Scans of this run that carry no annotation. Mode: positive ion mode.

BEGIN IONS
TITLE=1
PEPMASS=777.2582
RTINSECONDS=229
149.0596 5
177.0544 5
181.0863 4
191.0699 4
209.0809 73
210.0852 8
227.0912 100
228.0951 12
END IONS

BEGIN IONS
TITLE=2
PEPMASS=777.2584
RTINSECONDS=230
149.0600 5
177.0549 5
181.0852 4
209.0812 68
210.0844 7
227.0913 100
228.0954 11
END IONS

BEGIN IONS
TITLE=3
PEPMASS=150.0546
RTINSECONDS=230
65.0444 5
68.9974 4
77.0383 100
78.0436 18
81.0330 11
81.0679 4
91.0548 60
92.0592 5
93.0698 17
95.0522 9
103.0549 15
104.0580 3
105.0455 11
121.0648 22
END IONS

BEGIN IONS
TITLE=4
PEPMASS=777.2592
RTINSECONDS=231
149.0598 5
177.0549 6
181.0858 4
209.0809 70
210.0838 7
227.0914 100
228.0952 11
END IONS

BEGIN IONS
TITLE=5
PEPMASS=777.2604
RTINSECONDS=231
149.0597 4
177.0540 5
181.0861 4
209.0808 70
210.0838 7
227.0911 100
228.0946 11
END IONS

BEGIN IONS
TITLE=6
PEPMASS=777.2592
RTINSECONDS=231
149.0596 5
177.0548 5
181.0857 4
209.0806 70
210.0845 7
227.0912 100
228.0943 11
END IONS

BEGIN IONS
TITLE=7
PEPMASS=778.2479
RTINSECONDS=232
149.0594 5
177.0535 5
181.0857 4
209.0806 70
210.0840 7
227.0912 100
228.0953 11
END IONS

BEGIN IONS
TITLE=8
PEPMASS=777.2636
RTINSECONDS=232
149.0599 4
177.0540 5
181.0858 4
191.0688 4
209.0810 69
210.0834 7
227.0913 100
228.0950 11
END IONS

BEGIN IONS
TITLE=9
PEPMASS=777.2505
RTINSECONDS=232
149.0604 5
177.0554 6
181.0870 4
209.0809 71
210.0838 8
227.0916 100
228.0948 11
END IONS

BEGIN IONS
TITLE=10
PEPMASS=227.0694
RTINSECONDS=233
77.0378 16
79.0535 8
81.0691 10
91.0542 18
93.0695 29
103.0547 11
105.0693 4
119.0477 5
121.0646 100
122.0671 8
131.0488 10
149.0587 38
159.0441 4
177.0548 4
END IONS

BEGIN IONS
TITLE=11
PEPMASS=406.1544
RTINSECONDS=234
85.0259 5
121.0642 18
147.0444 7
149.0593 100
150.0642 9
159.0433 12
177.0543 77
178.0575 8
181.0844 17
182.0907 5
191.0711 23
209.0799 76
210.0828 11
227.0887 19
END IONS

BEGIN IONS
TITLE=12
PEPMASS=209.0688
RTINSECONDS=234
77.0387 27
79.0538 7
81.0321 4
81.0685 11
91.0549 32
92.0563 4
93.0700 40
103.0562 18
105.0698 4
107.0492 5
121.0643 100
122.0668 9
131.0493 9
149.0581 32
END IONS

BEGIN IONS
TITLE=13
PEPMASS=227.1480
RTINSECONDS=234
77.0380 18
79.0543 7
81.0316 6
81.0704 10
91.0555 19
93.0693 44
103.0539 19
105.0684 4
119.0468 4
121.0646 100
122.0698 9
131.0495 8
149.0590 53
159.0422 7
END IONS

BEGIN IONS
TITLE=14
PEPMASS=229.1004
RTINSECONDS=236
77.0383 25
79.0531 11
81.0316 8
81.0692 20
91.0536 24
93.0710 37
103.0544 22
105.0682 9
121.0652 100
122.0683 25
133.0627 13
149.0612 44
150.0623 12
177.0591 7
END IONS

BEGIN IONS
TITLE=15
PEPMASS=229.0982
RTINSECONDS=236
77.0395 12
81.0323 8
81.0669 20
91.0552 23
92.0557 8
93.0698 38
94.0728 8
103.0526 16
105.0684 8
121.0643 100
122.0673 18
131.0499 13
133.0639 8
149.0608 45
END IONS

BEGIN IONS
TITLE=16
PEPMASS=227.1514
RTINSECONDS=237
77.0381 16
79.0552 8
81.0342 5
81.0684 19
91.0536 28
93.0697 35
103.0530 18
105.0747 7
119.0490 5
121.0641 100
122.0679 14
131.0490 14
149.0606 43
159.0436 8
END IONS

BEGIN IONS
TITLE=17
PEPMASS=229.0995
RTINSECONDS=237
71.0109 10
77.0412 15
79.0536 15
81.0695 29
91.0546 26
93.0698 21
103.0537 16
105.0670 13
121.0644 100
122.0688 32
131.0470 8
133.0632 11
149.0598 47
150.0616 18
END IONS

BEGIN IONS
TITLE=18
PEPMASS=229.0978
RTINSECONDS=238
77.0390 13
79.0538 11
81.0703 31
91.0544 37
92.0555 10
93.0715 16
94.0747 9
103.0548 12
105.0684 25
111.0454 16
121.0645 100
122.0655 16
133.0640 21
149.0600 52
END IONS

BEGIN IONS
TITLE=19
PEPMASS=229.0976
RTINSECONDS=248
67.0543 17
79.0534 32
81.0696 100
93.0685 10
103.0471 11
105.0697 45
109.0660 34
111.0435 32
133.0649 52
135.0839 15
137.0578 15
153.0527 14
161.0579 14
179.0696 20
END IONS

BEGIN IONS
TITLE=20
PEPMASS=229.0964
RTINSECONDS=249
67.0554 15
79.0543 20
81.0686 100
95.0851 13
105.0716 49
109.0656 21
111.0435 40
121.0647 11
133.0668 37
135.0444 16
135.0810 13
149.0584 11
151.0731 17
179.0693 12
END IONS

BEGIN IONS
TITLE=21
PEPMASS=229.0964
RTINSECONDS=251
67.0534 13
77.0368 13
79.0543 13
81.0690 100
95.0835 15
105.0707 38
109.0655 26
111.0449 50
133.0639 50
135.0791 21
137.0595 13
151.0820 14
161.0613 21
179.0720 16
END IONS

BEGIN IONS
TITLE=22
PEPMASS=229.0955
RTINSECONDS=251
67.0524 13
79.0530 24
81.0698 100
82.0737 11
93.0698 12
95.0840 13
105.0697 42
109.0650 37
111.0438 42
133.0648 53
135.0785 16
151.0737 22
161.0566 30
179.0677 20
END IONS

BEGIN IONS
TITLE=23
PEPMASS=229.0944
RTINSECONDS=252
71.0097 16
79.0519 16
81.0694 100
82.0724 14
91.0574 15
99.0090 14
105.0698 48
109.0645 41
111.0449 70
121.0639 13
133.0656 56
135.0786 24
161.0585 25
179.0688 18
END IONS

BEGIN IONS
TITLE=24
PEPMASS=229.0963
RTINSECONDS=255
67.0533 12
79.0557 24
81.0689 100
83.0485 10
93.0708 18
105.0708 55
109.0656 30
111.0449 42
133.0640 51
135.0810 21
149.0589 11
151.0726 23
161.0573 31
179.0705 18
END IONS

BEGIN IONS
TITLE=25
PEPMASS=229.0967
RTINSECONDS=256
67.0541 13
79.0533 38
81.0697 100
91.0545 14
95.0827 19
105.0699 55
109.0660 28
111.0437 48
121.0668 15
133.0645 70
135.0805 16
151.0750 14
161.0595 23
179.0684 16
END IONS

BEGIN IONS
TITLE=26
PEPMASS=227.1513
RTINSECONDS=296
77.0371 24
79.0538 12
81.0679 14
91.0525 34
93.0704 45
103.0534 35
105.0719 10
109.0638 8
121.0664 100
122.0699 14
131.0491 14
135.0834 8
147.0557 8
149.0587 60
END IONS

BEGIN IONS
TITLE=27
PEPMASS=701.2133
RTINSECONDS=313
163.0391 100
164.0402 11
179.0679 7
181.0523 8
197.0775 5
325.0935 50
326.0977 9
487.1565 6
487.2109 5
488.1702 4
521.1708 5
END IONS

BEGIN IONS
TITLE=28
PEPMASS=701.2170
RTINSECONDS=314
127.0418 5
163.0382 100
163.1073 6
164.0469 22
179.0729 15
181.0531 6
197.0798 7
325.0898 36
326.0970 8
341.1242 10
485.1266 7
487.1458 7
503.1565 8
521.1567 7
END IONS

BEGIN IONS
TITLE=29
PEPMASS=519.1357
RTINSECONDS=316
163.0383 100
164.0478 10
177.0563 40
227.1799 8
292.1720 5
307.0797 7
325.0948 11
END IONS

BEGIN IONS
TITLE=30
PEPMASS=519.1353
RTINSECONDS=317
135.0895 4
145.0533 7
147.1689 5
163.0397 100
164.0408 16
177.0565 19
181.0462 11
209.1671 5
307.0827 9
325.0920 12
339.0862 5
END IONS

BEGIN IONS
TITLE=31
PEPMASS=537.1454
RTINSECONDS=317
163.0384 100
164.0437 9
177.0527 11
181.0480 5
307.0836 9
325.0942 14
END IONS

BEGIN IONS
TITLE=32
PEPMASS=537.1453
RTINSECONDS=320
163.0385 100
164.0416 11
177.0540 5
178.0598 3
181.0495 6
307.0813 8
325.0893 17
END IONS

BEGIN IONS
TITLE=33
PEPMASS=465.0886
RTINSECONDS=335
85.0292 12
91.0441 5
107.1031 4
303.0517 100
304.0548 18
END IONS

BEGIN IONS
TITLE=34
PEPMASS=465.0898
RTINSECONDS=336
69.0319 3
85.0272 11
97.0287 5
145.0641 7
229.0639 3
287.0978 4
303.0509 100
304.0521 21
END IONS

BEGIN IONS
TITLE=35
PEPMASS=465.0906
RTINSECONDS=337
85.0284 15
97.0271 3
127.0407 4
145.0443 5
303.0490 100
304.0512 20
305.0549 4
END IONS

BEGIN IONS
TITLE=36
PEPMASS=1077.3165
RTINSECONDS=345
163.0383 79
181.0471 18
307.1101 6
325.0923 100
325.2133 6
326.0939 28
343.1010 8
503.1458 8
504.1703 5
521.1708 62
522.1633 17
539.1773 56
540.1735 25
541.1737 6
END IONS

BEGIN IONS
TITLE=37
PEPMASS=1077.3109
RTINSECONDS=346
163.0371 68
181.0543 8
307.0774 5
325.0937 100
326.0966 17
327.0968 5
341.1353 6
343.1165 8
503.1108 5
503.1762 10
521.1665 49
522.1678 17
539.1765 76
540.1749 25
END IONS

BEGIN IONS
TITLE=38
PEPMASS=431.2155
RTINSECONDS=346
69.0331 8
79.0522 7
85.0301 5
85.0627 6
107.0908 5
108.0880 5
125.0966 53
126.0996 8
143.1051 100
144.1063 8
145.1019 34
147.0808 6
163.1563 7
233.1527 11
END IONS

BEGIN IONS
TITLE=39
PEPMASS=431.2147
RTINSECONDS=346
71.0467 9
85.0432 5
85.0649 6
97.1000 8
107.0846 13
125.0962 37
127.0748 4
143.1067 100
144.1118 8
144.1426 5
145.1018 24
251.1630 6
END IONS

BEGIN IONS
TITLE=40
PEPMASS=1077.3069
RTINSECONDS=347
163.0385 61
164.0434 6
181.0544 7
197.0829 8
307.0884 6
325.0901 100
326.0964 23
343.1058 9
521.1657 47
522.1571 16
539.1722 64
540.1862 25
541.1873 7
843.2733 5
END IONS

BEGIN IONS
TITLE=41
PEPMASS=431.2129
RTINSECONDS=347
69.0317 5
71.0463 5
85.0643 5
97.1007 6
107.0836 12
109.0981 5
125.0956 31
126.1232 5
143.1063 100
144.1086 9
145.0541 5
145.0998 18
244.2405 5
251.1626 9
END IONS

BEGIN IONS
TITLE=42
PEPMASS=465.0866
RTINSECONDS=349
85.0275 11
97.0290 4
127.0436 4
303.0495 100
304.0531 17
END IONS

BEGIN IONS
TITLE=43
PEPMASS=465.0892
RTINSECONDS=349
85.0272 13
97.0285 5
127.0404 4
145.0497 3
303.0502 100
304.0546 16
END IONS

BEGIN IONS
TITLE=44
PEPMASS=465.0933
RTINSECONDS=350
85.0279 13
97.0276 4
145.0496 4
303.0503 100
304.0526 17
END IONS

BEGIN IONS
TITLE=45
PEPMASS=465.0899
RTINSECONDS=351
85.0280 12
97.0276 4
127.0392 5
303.0496 100
304.0554 14
END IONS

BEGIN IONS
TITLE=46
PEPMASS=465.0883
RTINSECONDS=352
85.0278 11
97.0280 4
127.0392 3
145.0476 3
303.0497 100
304.0523 16
END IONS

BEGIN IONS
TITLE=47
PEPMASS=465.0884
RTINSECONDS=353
85.0276 11
97.0275 4
127.0376 6
303.0502 100
304.0530 16
END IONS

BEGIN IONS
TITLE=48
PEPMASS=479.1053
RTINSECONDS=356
97.0280 3
123.0447 4
163.0407 14
317.0682 100
318.0725 18
319.0746 6
325.0786 6
END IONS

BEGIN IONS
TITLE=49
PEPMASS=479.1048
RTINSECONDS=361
163.0397 11
317.0638 100
318.0662 19
END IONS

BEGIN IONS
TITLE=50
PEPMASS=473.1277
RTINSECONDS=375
81.0306 4
85.0285 4
109.0709 4
123.0437 6
145.0236 5
149.0631 12
161.1263 4
163.0392 100
164.0379 5
191.1377 3
209.1525 14
307.0924 7
311.1017 4
END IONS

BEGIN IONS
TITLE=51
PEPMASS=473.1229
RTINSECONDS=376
81.0312 4
109.0269 9
123.0460 6
131.0491 8
149.0584 19
161.1321 6
163.0386 100
164.0426 5
178.1143 5
181.0469 4
209.1502 13
283.0906 4
307.0771 7
311.0952 6
END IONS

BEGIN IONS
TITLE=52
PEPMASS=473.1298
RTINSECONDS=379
123.0422 8
127.0404 4
131.0506 6
149.0602 21
163.0374 100
164.0429 10
177.0535 5
209.1531 6
247.1123 3
265.1057 3
283.0887 6
307.0739 7
311.0910 5
END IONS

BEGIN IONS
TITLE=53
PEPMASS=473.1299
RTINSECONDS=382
81.0316 3
123.0441 7
127.0403 5
131.0469 6
145.0521 3
149.0591 16
163.0386 100
164.0449 12
181.0521 3
283.0940 9
283.1331 3
307.0807 9
311.0881 5
325.0962 4
END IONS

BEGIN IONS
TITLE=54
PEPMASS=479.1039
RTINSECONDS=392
85.0284 11
87.0414 4
99.0478 4
127.0378 7
145.0423 4
291.1239 5
317.0646 100
318.0671 19
319.0704 4
END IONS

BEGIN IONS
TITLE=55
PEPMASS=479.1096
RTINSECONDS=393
85.0282 17
127.0392 8
163.0344 6
181.0606 4
317.0636 100
317.1986 4
318.0624 18
END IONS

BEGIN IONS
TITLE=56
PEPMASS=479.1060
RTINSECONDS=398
85.0284 16
97.0302 5
127.0380 10
145.0468 4
317.0642 100
318.0677 20
END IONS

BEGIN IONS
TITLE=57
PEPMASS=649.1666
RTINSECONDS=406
131.0553 5
149.0963 4
163.0386 100
164.0417 16
181.0463 5
181.1012 4
325.0941 18
341.0997 4
471.2120 4
END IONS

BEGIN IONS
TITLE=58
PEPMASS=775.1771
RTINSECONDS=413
85.0322 5
86.0291 4
413.1617 3
451.1033 100
452.1078 25
453.0849 4
613.1563 34
614.1805 16
615.1672 5
END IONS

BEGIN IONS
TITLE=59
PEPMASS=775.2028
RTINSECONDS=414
115.0427 4
127.0351 4
315.0433 4
341.0651 4
451.1011 100
452.1065 27
453.1029 8
613.1534 41
613.3240 5
614.1572 17
614.2432 8
615.1653 6
END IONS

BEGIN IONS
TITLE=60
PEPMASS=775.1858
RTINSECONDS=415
451.1021 100
451.2702 5
452.1026 17
453.1078 4
613.1528 39
614.1570 9
END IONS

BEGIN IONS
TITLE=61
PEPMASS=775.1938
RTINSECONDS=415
273.1127 3
451.1042 100
452.1031 32
453.1198 6
536.1387 3
613.1508 41
614.1685 15
END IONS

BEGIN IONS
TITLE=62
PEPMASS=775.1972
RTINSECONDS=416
85.0250 4
145.0519 4
149.0511 4
163.0369 3
341.0673 6
451.1017 100
451.2379 3
452.1024 29
453.1189 6
530.6796 4
613.1509 45
614.1601 12
614.2670 4
END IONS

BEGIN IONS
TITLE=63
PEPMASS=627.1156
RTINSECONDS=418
163.0387 100
164.0416 14
303.0467 38
304.0445 7
307.0848 9
325.0949 15
467.0948 5
END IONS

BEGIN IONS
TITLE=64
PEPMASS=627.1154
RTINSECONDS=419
89.0388 4
163.0390 100
163.1233 5
164.0419 13
181.0492 4
303.0493 32
304.0508 10
305.0333 4
307.0862 8
325.0913 13
END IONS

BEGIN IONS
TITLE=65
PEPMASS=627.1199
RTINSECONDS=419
163.0392 100
164.0432 5
253.2345 3
303.0470 36
304.0494 6
304.1270 4
305.0783 4
307.0778 11
308.0895 4
325.0882 10
END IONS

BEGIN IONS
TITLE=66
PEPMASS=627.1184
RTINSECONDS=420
145.0329 3
163.0387 100
164.0401 14
303.0483 26
304.0545 6
307.0818 7
308.0870 3
325.0952 12
END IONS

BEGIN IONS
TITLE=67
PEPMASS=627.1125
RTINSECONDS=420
135.0435 5
145.0394 4
163.0388 100
164.0467 10
181.0544 6
303.0508 28
304.0470 6
307.0828 10
325.0941 9
325.1478 5
326.0902 4
END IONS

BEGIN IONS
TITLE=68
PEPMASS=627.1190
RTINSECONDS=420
163.0404 100
164.0403 10
303.0532 23
304.0575 6
307.0848 10
325.0901 18
467.1075 3
END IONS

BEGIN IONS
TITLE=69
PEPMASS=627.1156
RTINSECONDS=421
163.0382 100
164.0429 8
181.0511 6
303.0496 21
304.0506 5
307.0804 7
325.0891 14
END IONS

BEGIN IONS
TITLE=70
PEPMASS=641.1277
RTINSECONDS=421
163.0387 10
177.0563 15
178.0811 6
195.0600 4
303.0527 100
304.0462 25
317.0627 34
318.0714 5
318.1112 6
339.1096 4
340.1204 5
END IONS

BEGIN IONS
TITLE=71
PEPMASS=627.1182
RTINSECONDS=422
163.0392 100
164.0399 10
181.0493 4
303.0518 29
304.0475 8
307.0808 6
325.0916 13
325.1530 4
END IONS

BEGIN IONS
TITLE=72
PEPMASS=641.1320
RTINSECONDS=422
163.0364 10
177.0527 23
303.0497 100
304.0585 13
308.1436 7
317.0624 27
318.0776 6
323.0916 6
331.1110 5
465.1321 5
END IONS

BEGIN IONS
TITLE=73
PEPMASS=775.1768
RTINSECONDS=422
315.0506 6
451.0999 100
452.0996 24
453.1134 5
613.1493 41
613.2310 14
614.1471 15
615.1584 6
END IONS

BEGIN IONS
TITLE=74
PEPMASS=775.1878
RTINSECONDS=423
127.0410 4
145.0525 5
315.0537 9
451.1015 100
451.3906 4
452.1077 26
453.1025 7
610.4540 4
613.1580 30
614.1591 14
END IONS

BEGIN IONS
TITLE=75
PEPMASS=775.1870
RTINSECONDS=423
145.0479 4
315.0415 8
451.1033 100
451.3007 5
452.1056 27
453.0951 8
613.1522 28
614.1618 11
615.1437 6
END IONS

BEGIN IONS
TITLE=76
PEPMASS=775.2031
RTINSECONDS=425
145.0530 3
315.0684 4
451.1011 100
452.1085 23
613.1551 29
614.1573 11
615.2056 3
END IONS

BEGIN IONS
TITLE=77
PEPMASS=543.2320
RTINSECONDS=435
93.0719 14
121.1009 100
123.1170 11
127.0382 14
149.0944 47
167.1063 29
169.1219 19
177.0573 16
179.0713 36
197.0800 22
293.1323 12
311.1523 21
489.2063 12
507.2163 12
END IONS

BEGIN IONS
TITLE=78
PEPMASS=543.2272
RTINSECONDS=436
93.0708 19
121.0996 100
123.1167 34
127.0359 17
149.0942 60
167.1051 50
169.1216 30
177.0539 36
179.0700 63
197.0821 37
293.1426 12
311.1488 32
345.1702 18
489.2032 12
END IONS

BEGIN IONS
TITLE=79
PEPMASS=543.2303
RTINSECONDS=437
121.1014 100
122.1065 13
123.1144 17
147.0777 11
149.0952 65
167.1049 47
169.1226 18
175.0371 12
177.0528 24
179.0708 52
195.0667 14
197.0820 40
311.1475 19
345.1698 13
END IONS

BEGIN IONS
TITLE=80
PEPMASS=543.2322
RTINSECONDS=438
121.1016 100
139.1097 9
149.0968 59
151.1152 9
167.1055 47
169.1224 13
177.0557 11
179.0726 44
195.0632 8
197.0842 28
293.1398 9
311.1434 14
327.1561 11
507.2241 9
END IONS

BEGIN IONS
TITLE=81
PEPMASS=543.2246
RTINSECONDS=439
81.0710 9
95.0827 10
121.1014 100
122.1057 10
123.1176 10
149.0942 54
167.1053 67
169.1242 13
177.0591 13
179.0713 50
197.0808 37
311.1458 13
327.1573 14
507.2289 10
END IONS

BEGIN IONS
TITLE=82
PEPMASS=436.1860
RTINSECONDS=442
99.0496 5
103.0549 6
126.0948 32
131.0479 25
149.0595 100
150.0601 7
164.1089 14
274.1444 39
275.1563 8
END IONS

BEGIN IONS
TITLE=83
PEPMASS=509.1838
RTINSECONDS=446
145.0444 4
159.0895 4
163.0389 100
164.0403 10
181.0504 13
185.1134 14
291.2775 4
307.0832 5
325.0926 17
326.1041 4
END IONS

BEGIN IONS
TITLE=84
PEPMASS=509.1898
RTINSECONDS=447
127.0326 3
135.0428 4
163.0370 100
164.0432 9
185.1185 10
307.0847 4
325.0917 11
END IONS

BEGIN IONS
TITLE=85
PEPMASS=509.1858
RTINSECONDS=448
163.0383 100
164.0417 14
181.0539 11
185.1167 13
307.0833 4
325.0955 12
326.0952 4
END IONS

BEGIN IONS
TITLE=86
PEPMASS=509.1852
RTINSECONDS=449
163.0378 100
164.0426 13
177.0539 4
181.0474 5
182.0503 3
185.1179 13
307.0850 5
307.1245 3
325.0941 8
END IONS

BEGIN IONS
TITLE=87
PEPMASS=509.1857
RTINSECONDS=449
117.0308 3
163.0388 100
164.0428 11
165.0385 3
181.0462 4
185.1172 13
246.1366 3
307.0781 10
325.0911 10
END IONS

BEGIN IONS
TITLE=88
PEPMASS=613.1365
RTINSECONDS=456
85.0284 4
127.0374 7
145.0479 4
147.0428 14
148.0415 8
163.0414 20
181.0973 3
451.1023 100
452.1065 26
453.0889 3
532.8081 3
END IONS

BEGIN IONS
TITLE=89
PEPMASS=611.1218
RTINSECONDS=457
85.0274 6
147.0440 100
148.0546 5
163.0377 34
164.0406 7
165.0520 5
287.0537 15
291.0900 7
303.0511 17
307.0867 6
309.0992 7
325.0923 6
451.1005 92
452.1080 18
END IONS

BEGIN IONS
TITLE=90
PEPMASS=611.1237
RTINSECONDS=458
85.0273 4
147.0447 100
148.0503 13
163.0376 29
164.0438 4
165.0527 8
287.0681 4
291.0869 14
303.0480 15
304.0557 4
309.0901 10
325.0884 4
451.1016 48
452.1041 12
END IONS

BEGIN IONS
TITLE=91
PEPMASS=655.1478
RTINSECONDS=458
177.0569 22
177.1762 7
317.0640 100
318.0622 22
339.1110 5
END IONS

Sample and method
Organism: Eremophila clavata
MS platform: micrOTOF-Q II
Preparation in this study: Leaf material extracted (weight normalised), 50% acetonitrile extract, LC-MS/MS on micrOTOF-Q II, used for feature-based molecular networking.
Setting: eremean
Material: leaf extract
Phylogenetic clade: h3
Data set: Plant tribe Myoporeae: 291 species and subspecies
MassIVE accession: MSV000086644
